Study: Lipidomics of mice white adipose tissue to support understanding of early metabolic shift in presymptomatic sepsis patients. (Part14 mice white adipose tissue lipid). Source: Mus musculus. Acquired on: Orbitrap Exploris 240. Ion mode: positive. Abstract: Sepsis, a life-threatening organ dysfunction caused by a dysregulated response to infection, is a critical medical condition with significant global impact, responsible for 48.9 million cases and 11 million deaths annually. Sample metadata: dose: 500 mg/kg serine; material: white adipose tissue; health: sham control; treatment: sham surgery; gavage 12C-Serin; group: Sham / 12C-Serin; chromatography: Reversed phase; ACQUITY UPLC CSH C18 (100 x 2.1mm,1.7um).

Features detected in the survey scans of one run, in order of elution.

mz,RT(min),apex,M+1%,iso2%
667.606,13.17,9.9e5,-,-
683.482,13.17,7.7e5,-,-
1190.317,13.17,7.6e5,-,-
859.626,13.17,6.5e5,-,-
263.237,13.17,5.8e5,-,-
764.572,13.17,5.0e5,-,-
1312.251,13.17,4.2e5,-,-
741.545,13.17,4.0e5,-,-
537.535,13.17,2.3e5,-,-
677.466,13.18,1.7e6,33,-
834.258,13.18,6.3e5,-,-
368.425,13.18,3.7e5,-,-
1000.289,13.19,7.0e5,-,-
803.589,13.20,1.2e6,-,-
825.606,13.20,1.2e6,-,-
710.391,13.20,1.0e6,-,-
721.534,13.20,7.5e5,-,-
720.533,13.20,7.3e5,-,-
780.573,13.20,6.2e5,-,-
757.931,13.20,5.8e5,-,-
299.062,13.21,1.6e6,-,-
772.569,13.21,1.5e6,-,-
268.978,13.21,1.5e6,-,-
807.461,13.21,1.5e6,-,-
774.568,13.21,1.1e6,-,-
1096.808,13.21,1.1e6,-,-
779.246,13.21,1.0e6,-,-
526.432,13.21,1.0e6,-,-
227.450,13.21,9.8e5,-,-
767.063,13.21,9.0e5,-,-
736.042,13.21,8.6e5,-,-
836.484,13.21,8.3e5,-,-
847.618,13.21,8.0e5,-,-
482.405,13.21,7.8e5,-,-
424.363,13.21,6.3e5,-,-
782.076,13.21,6.2e5,-,-
779.949,13.23,1.4e6,-,-
1027.284,13.23,9.1e5,-,-
769.066,13.23,9.0e5,-,-
268.581,13.23,9.0e5,-,-
730.539,13.23,8.9e5,-,-
764.896,13.23,8.9e5,-,-
285.010,13.23,8.9e5,-,-
745.215,13.23,8.6e5,-,-
739.549,13.23,8.0e5,-,-
757.555,13.23,7.7e5,-,-
805.592,13.23,7.5e5,-,-
812.471,13.24,1.5e6,-,-
792.459,13.24,1.0e6,-,-
1135.254,13.25,1.5e6,-,-
743.547,13.25,1.1e6,-,-
892.658,13.25,1.1e6,-,-
812.599,13.25,1.0e6,-,-
389.397,13.25,9.2e5,-,-
759.563,13.25,8.6e5,-,-
794.334,13.25,8.0e5,-,-
781.576,13.25,6.5e5,-,-
841.616,13.25,6.0e5,-,-
1058.257,13.26,1.7e6,96,-
818.101,13.26,1.4e6,-,-
592.566,13.26,1.1e6,-,-
780.907,13.26,1.1e6,-,-
761.561,13.26,1.1e6,-,-
777.573,13.26,9.3e5,-,-
759.809,13.26,9.1e5,-,-
737.215,13.26,8.3e5,-,-
841.742,13.26,7.6e5,-,-
765.063,13.26,6.6e5,-,-
847.121,13.26,6.3e5,-,-
816.477,13.27,1.3e6,-,-
816.099,13.27,1.3e6,-,-
821.604,13.27,1.2e6,-,-
626.235,13.27,1.2e6,-,-
823.479,13.27,1.1e6,-,-
843.618,13.27,1.0e6,-,-
836.241,13.27,1.0e6,-,-
625.237,13.27,9.7e5,-,-
338.278,13.27,8.9e5,-,-
783.576,13.27,8.5e5,-,-
771.467,13.27,8.4e5,-,-
803.342,13.27,7.4e5,-,-
774.321,13.27,7.2e5,-,-
762.624,13.27,5.9e5,-,-
779.827,13.27,5.4e5,-,-
828.859,13.27,4.5e5,-,-
624.237,13.28,1.4e6,-,-
848.625,13.28,1.3e6,-,-
751.556,13.28,1.1e6,-,-
796.919,13.28,9.0e5,-,-
812.348,13.28,8.2e5,-,-
808.717,13.28,6.7e5,-,-
771.012,13.28,5.3e5,-,-
699.472,13.28,4.8e5,-,-
835.865,13.29,1.4e6,-,-
810.471,13.29,9.7e5,-,-
764.573,13.29,9.2e5,-,-
817.604,13.29,8.3e5,-,-
784.018,13.29,7.6e5,-,-
794.583,13.29,7.4e5,-,-
756.446,13.29,7.3e5,-,-
797.838,13.29,7.2e5,-,-
754.890,13.29,7.1e5,-,-
803.470,13.29,7.0e5,-,-
1000.288,13.29,6.8e5,-,-
756.561,13.29,6.6e5,113,-
805.217,13.29,6.5e5,-,-
762.895,13.29,6.2e5,-,-
865.260,13.29,5.2e5,-,-
857.634,13.29,5.1e5,-,-
825.233,13.29,4.7e5,-,-
795.472,13.29,4.1e5,-,-
830.489,13.29,4.1e5,-,-
696.650,13.29,4.1e5,-,-
744.615,13.30,1.2e6,66,-
782.575,13.30,1.2e6,-,-
811.598,13.30,9.6e5,-,-
763.118,13.30,7.0e5,-,-
839.740,13.30,6.9e5,-,-
738.769,13.30,6.8e5,-,-
850.625,13.30,5.4e5,-,-
837.739,13.30,5.2e5,-,-
764.677,13.30,5.0e5,-,-
786.954,13.30,4.7e5,-,-
788.915,13.30,4.6e5,-,-
817.854,13.30,4.2e5,-,-
863.384,13.30,3.9e5,-,-
723.496,13.31,9.4e5,-,-
1298.342,13.31,7.2e5,61,-
785.584,13.31,7.2e5,-,-
753.560,13.31,7.2e5,-,-
788.699,13.31,7.1e5,-,-
782.354,13.31,7.0e5,-,-
852.627,13.31,6.7e5,-,-
766.121,13.31,6.4e5,-,-
826.609,13.31,6.0e5,100,-
746.888,13.31,5.7e5,-,-
857.878,13.31,5.6e5,-,-
724.536,13.31,5.3e5,-,-
832.236,13.31,5.0e5,-,-
769.236,13.31,4.9e5,-,-
839.494,13.31,4.4e5,-,-
817.724,13.31,4.3e5,-,-
793.694,13.31,4.2e5,-,-
813.975,13.31,3.7e5,-,-
819.602,13.32,1.4e6,-,-
806.598,13.32,9.8e5,-,-
805.096,13.32,8.8e5,-,-
777.459,13.32,8.0e5,-,-
806.712,13.32,7.8e5,-,-
766.234,13.32,6.8e5,-,-
826.859,13.32,6.7e5,-,-
806.482,13.32,6.5e5,-,-
764.452,13.32,6.5e5,-,-
780.797,13.32,6.3e5,-,-
801.710,13.32,6.1e5,-,-
1169.364,13.32,5.8e5,-,-
808.261,13.32,5.8e5,-,-
795.142,13.32,5.7e5,-,-
795.590,13.32,5.5e5,-,-
832.362,13.32,5.2e5,-,-
832.113,13.32,5.0e5,-,-
785.690,13.32,4.9e5,-,-
787.360,13.32,4.8e5,-,-
766.010,13.32,4.6e5,-,-
779.019,13.32,4.4e5,-,-
813.265,13.32,4.4e5,-,-
740.552,13.32,4.2e5,-,-
770.902,13.32,3.7e5,-,-
814.101,13.32,3.6e5,-,-
950.707,13.32,3.6e5,-,-
1222.326,13.32,3.2e5,106,-
795.366,13.32,2.9e5,-,-
814.600,13.33,6.5e5,75,-
793.961,13.33,6.4e5,-,-
779.240,13.33,6.4e5,-,-
788.580,13.33,6.4e5,-,-
796.807,13.33,6.0e5,-,-
865.135,13.33,4.7e5,-,-
800.034,13.33,4.5e5,-,-
852.376,13.33,4.0e5,-,-
779.129,13.33,3.7e5,-,-
790.465,13.34,6.2e5,-,-
774.127,13.34,6.1e5,-,-
835.615,13.34,6.1e5,75,-
848.749,13.34,6.1e5,-,-
798.258,13.34,5.8e5,-,-
1198.385,13.34,5.7e5,-,-
804.928,13.34,4.9e5,-,-
808.150,13.34,4.9e5,-,-
834.118,13.34,4.5e5,-,-
773.654,13.34,4.5e5,-,-
868.762,13.34,4.5e5,-,-
783.691,13.34,4.3e5,-,-
780.685,13.34,4.3e5,-,-
815.853,13.34,4.2e5,-,-
843.119,13.34,4.2e5,-,-
919.675,13.34,4.2e5,-,-
1183.874,13.34,3.6e5,-,-
863.504,13.34,3.3e5,-,-
791.916,13.36,4.5e5,-,-
762.564,13.36,4.4e5,-,-
974.125,13.36,4.3e5,-,-
848.507,13.36,3.9e5,-,-
973.722,13.36,3.8e5,-,-
821.159,13.36,3.7e5,-,-
974.327,13.36,3.5e5,-,-
780.467,13.36,3.1e5,-,-
817.938,13.36,3.0e5,-,-
813.852,13.36,3.0e5,-,-
824.278,13.37,6.9e5,-,-
985.732,13.37,5.8e5,-,-
822.608,13.37,5.4e5,-,-
985.531,13.37,4.4e5,-,-
799.805,13.37,3.9e5,-,-
973.923,13.37,3.6e5,-,-
840.619,13.37,3.0e5,-,-
1213.396,13.37,2.9e5,-,-
812.932,13.38,4.8e5,-,-
804.596,13.38,4.5e5,-,-
1241.916,13.38,3.6e5,-,-
864.638,13.38,3.2e5,-,-
964.710,13.38,2.3e5,-,-
793.592,13.39,9.5e5,48,-
626.514,13.39,4.5e5,-,-
997.341,13.39,4.2e5,-,-
834.287,13.39,3.6e5,-,-
1256.184,13.39,3.4e5,-,-
997.542,13.39,3.3e5,-,-
778.909,13.39,3.0e5,-,-
765.901,13.39,2.9e5,-,-
1227.408,13.39,2.9e5,-,-
717.541,13.39,2.8e5,-,-
845.705,13.39,2.4e5,-,-
788.640,13.40,1.0e6,56,-
605.584,13.40,9.5e5,38,-
997.140,13.40,5.5e5,-,-
777.238,13.40,5.2e5,-,-
892.298,13.40,4.8e5,76,72
791.587,13.40,4.4e5,-,-
843.961,13.40,4.2e5,-,-
1038.772,13.40,4.0e5,-,-
1020.158,13.40,3.9e5,-,-
964.301,13.40,3.8e5,-,-
819.104,13.40,3.4e5,-,-
788.475,13.40,3.3e5,-,-
811.043,13.40,2.8e5,-,-
962.714,13.40,2.7e5,-,-
831.990,13.40,2.6e5,-,-
1067.791,13.40,2.6e5,-,-
1242.169,13.40,2.6e5,-,-
1271.688,13.40,2.1e5,-,-
610.625,13.41,5.6e5,36,-
1008.949,13.41,4.8e5,-,-
570.547,13.41,4.6e5,-,-
1020.758,13.41,4.5e5,-,-
1163.285,13.41,4.2e5,-,-
1020.558,13.41,4.0e5,-,-
1256.427,13.41,3.2e5,85,-
1027.179,13.41,3.1e5,88,87
985.933,13.41,2.8e5,-,-
872.647,13.41,2.8e5,114,-
967.312,13.41,2.6e5,-,-
733.980,13.41,2.6e5,-,-
1072.234,13.42,1.4e6,91,88
1086.250,13.42,1.1e6,91,107
587.549,13.42,6.7e5,49,-
1050.149,13.42,6.6e5,-,-
624.641,13.42,6.6e5,-,-
603.496,13.42,6.5e5,42,-
1198.218,13.42,6.0e5,44,-
853.304,13.42,5.5e5,105,-
1032.168,13.42,5.0e5,-,-
598.541,13.42,4.9e5,-,-
862.973,13.42,4.5e5,-,-
1031.966,13.42,4.4e5,-,-
1256.678,13.42,4.3e5,-,-
1065.132,13.42,4.0e5,103,106
1165.282,13.42,3.6e5,-,-
1227.657,13.42,3.6e5,-,-
1020.960,13.42,3.3e5,-,-
843.796,13.42,3.3e5,-,-
830.684,13.42,3.2e5,-,-
742.413,13.42,3.0e5,-,-
1032.367,13.42,3.0e5,-,-
853.470,13.42,3.0e5,-,-
760.463,13.42,3.0e5,-,-
1299.960,13.42,2.9e5,-,-
1032.567,13.42,2.8e5,-,-
1133.274,13.42,2.6e5,-,-
950.507,13.42,2.6e5,-,-
1255.280,13.42,2.5e5,-,-
1224.247,13.42,2.3e5,-,-
570.458,13.42,2.3e5,-,-
1132.274,13.42,2.2e5,-,-
556.442,13.42,2.0e5,-,-
464.373,13.42,1.6e5,-,-
758.222,13.43,1.2e6,67,64
1194.221,13.43,1.2e6,-,-
1051.153,13.43,7.1e5,67,35
1049.155,13.43,5.6e5,-,-
1031.763,13.43,5.1e5,-,-
863.141,13.43,4.9e5,-,-
1285.451,13.43,3.4e5,-,-
1300.210,13.43,3.4e5,-,-
829.679,13.43,3.2e5,-,-
1270.938,13.43,3.0e5,-,-
882.490,13.43,2.7e5,-,-
1043.575,13.43,2.7e5,-,-
1043.977,13.43,2.7e5,-,-
1196.311,13.43,2.3e5,-,-
725.688,13.44,3.4e5,-,-
1055.385,13.44,3.3e5,-,-
1066.993,13.44,3.1e5,-,-
1271.188,13.44,2.8e5,-,-
744.206,13.45,1.6e6,74,65
1195.222,13.45,1.4e6,-,-
667.528,13.45,1.3e6,41,-
799.668,13.45,6.7e5,60,-
683.501,13.45,6.0e5,43,-
902.006,13.45,3.2e5,-,-
1055.585,13.45,2.9e5,-,-
1067.393,13.45,2.8e5,-,-
690.603,13.45,2.5e5,-,-
1314.470,13.45,2.5e5,80,-
1224.326,13.45,2.3e5,68,-
1329.226,13.45,2.3e5,-,-
750.708,13.45,2.0e5,-,-
600.520,13.45,1.8e5,-,-
1078.800,13.46,3.2e5,-,-
1066.791,13.46,2.9e5,-,-
872.819,13.46,2.6e5,-,-
783.730,13.46,2.5e5,-,-
1222.330,13.46,2.4e5,-,-
911.678,13.46,2.4e5,-,-
797.928,13.46,2.4e5,-,-
1314.722,13.46,2.3e5,-,-
1055.785,13.46,2.2e5,-,-
818.193,13.46,2.1e5,80,-
1343.992,13.46,1.7e5,-,-
1078.601,13.48,3.3e5,-,-
970.297,13.48,3.3e5,-,-
1066.591,13.48,2.8e5,-,-
1089.808,13.48,2.4e5,-,-
1358.252,13.48,2.4e5,-,-
921.018,13.48,2.4e5,-,-
554.176,13.48,1.9e5,-,-
630.515,13.49,4.5e5,-,-
792.307,13.49,3.8e5,-,-
783.873,13.49,3.2e5,-,-
1101.818,13.49,3.0e5,-,-
892.165,13.49,2.9e5,-,-
1101.616,13.49,2.7e5,-,-
921.183,13.49,2.6e5,-,-
930.859,13.49,2.3e5,-,-
792.021,13.49,1.9e5,-,-
685.204,13.49,1.9e5,-,-
338.342,13.49,1.8e5,-,-
695.522,13.49,1.7e5,-,-
748.544,13.49,1.6e5,-,-
848.271,13.50,8.9e5,75,67
368.425,13.50,5.7e5,-,-
1113.626,13.50,3.1e5,-,-
690.568,13.50,3.1e5,-,-
1090.409,13.50,2.5e5,-,-
930.692,13.50,2.3e5,-,-
784.016,13.50,1.5e5,-,-
1114.355,13.50,1.3e5,-,-
1358.756,13.50,1.3e5,-,-
1113.225,13.51,3.6e5,-,-
1124.834,13.51,3.2e5,-,-
1136.438,13.51,3.0e5,-,-
1125.033,13.51,2.6e5,-,-
800.742,13.51,2.4e5,-,-
1387.272,13.51,2.4e5,-,-
1113.825,13.51,2.4e5,-,-
808.891,13.51,2.3e5,-,-
808.750,13.51,2.3e5,-,-
1148.450,13.51,2.2e5,-,-
1373.014,13.51,2.1e5,-,-
1090.610,13.51,2.1e5,-,-
940.366,13.51,2.1e5,122,-
792.166,13.51,2.0e5,-,-
1113.425,13.51,1.8e5,-,-
220.935,13.51,1.7e5,-,-
931.027,13.51,1.7e5,-,-
282.905,13.51,1.4e5,-,-
990.184,13.52,1.6e6,87,54
1005.166,13.52,1.4e6,100,99
989.189,13.52,1.4e6,-,-
626.535,13.52,1.1e6,43,-
1176.291,13.52,5.0e5,95,71
1136.641,13.52,3.8e5,-,-
1011.251,13.52,3.5e5,-,-
710.519,13.52,3.4e5,-,-
1085.348,13.52,3.2e5,80,-
950.203,13.52,3.0e5,-,-
682.597,13.52,2.9e5,-,-
959.881,13.52,2.8e5,-,-
964.780,13.52,2.8e5,-,-
1175.284,13.52,2.8e5,-,-
